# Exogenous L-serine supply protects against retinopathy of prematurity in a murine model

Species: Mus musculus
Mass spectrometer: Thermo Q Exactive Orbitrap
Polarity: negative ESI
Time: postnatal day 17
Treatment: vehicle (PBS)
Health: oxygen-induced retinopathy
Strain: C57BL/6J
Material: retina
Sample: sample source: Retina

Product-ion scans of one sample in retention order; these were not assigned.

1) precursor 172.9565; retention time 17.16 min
76.9688 <7>
154.9461 <100>
172.9568 <30>

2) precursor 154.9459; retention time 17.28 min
60.0792 <1>
62.0358 <1>
66.0085 <1>
69.9051 <2>
72.9800 <1>
76.9685 <2>
154.9460 <100>

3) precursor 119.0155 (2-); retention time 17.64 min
55.2927 <8>
58.7000 <8>
58.8226 <8>
60.9737 <15>
62.5892 <12>
62.8657 <8>
63.0001 <8>
64.5400 <8>
76.0281 <7>
76.9687 <76>
78.3745 <13>
88.4734 <9>
94.9794 <88>
96.7447 <8>
100.6200 <7>
101.0052 <11>
115.5602 <12>
119.0158 <100>
137.0264 <11>

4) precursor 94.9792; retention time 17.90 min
76.9687 <84>
94.9793 <100>

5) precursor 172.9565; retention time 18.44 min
76.9688 <6>
154.9461 <100>
172.9567 <30>

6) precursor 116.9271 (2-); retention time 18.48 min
51.9324 <3>
52.2417 <3>
60.0843 <3>
60.9879 <3>
61.5822 <3>
62.1593 <3>
64.0405 <3>
64.2567 <3>
65.5474 <3>
67.0303 <3>
69.9071 <4>
73.8444 <3>
74.2924 <3>
75.8087 <3>
78.3736 <7>
78.7095 <3>
84.4398 <3>
84.6097 <4>
88.4766 <5>
99.9244 <52>
100.6665 <4>
116.9271 <100>
134.0222 <3>

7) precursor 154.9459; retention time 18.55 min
56.0356 <1>
68.1003 <1>
69.9074 <2>
71.0594 <1>
76.9688 <2>
80.9451 <1>
134.0274 <1>
136.9372 <1>
154.9461 <100>

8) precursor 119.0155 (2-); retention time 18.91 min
59.7004 <7>
60.7279 <9>
60.9740 <12>
60.9881 <8>
61.3809 <6>
61.5161 <10>
62.1621 <11>
64.5384 <8>
65.8402 <8>
66.6333 <8>
66.7293 <8>
75.9609 <7>
76.9686 <70>
78.3446 <7>
78.3748 <13>
84.6073 <8>
89.1187 <8>
89.6656 <8>
94.9792 <92>
100.6211 <7>
100.6662 <8>
101.0051 <10>
115.5625 <7>
119.0156 <100>

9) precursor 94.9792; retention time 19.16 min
76.9687 <90>
94.9793 <100>

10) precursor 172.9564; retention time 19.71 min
76.9688 <6>
154.9460 <100>
172.9567 <29>

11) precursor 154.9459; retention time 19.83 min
69.9089 <1>
94.9792 <1>
134.0265 <2>
154.9460 <100>

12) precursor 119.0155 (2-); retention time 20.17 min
50.1299 <7>
59.3218 <7>
60.9738 <16>
61.1205 <6>
62.1613 <9>
62.1848 <9>
62.3200 <6>
62.7207 <7>
62.7430 <7>
63.2758 <10>
64.2546 <7>
69.9076 <10>
75.1825 <7>
76.9688 <67>
78.3415 <7>
78.3739 <13>
78.4025 <7>
80.4994 <7>
88.4761 <10>
94.9793 <74>
115.5572 <6>
119.0158 <100>
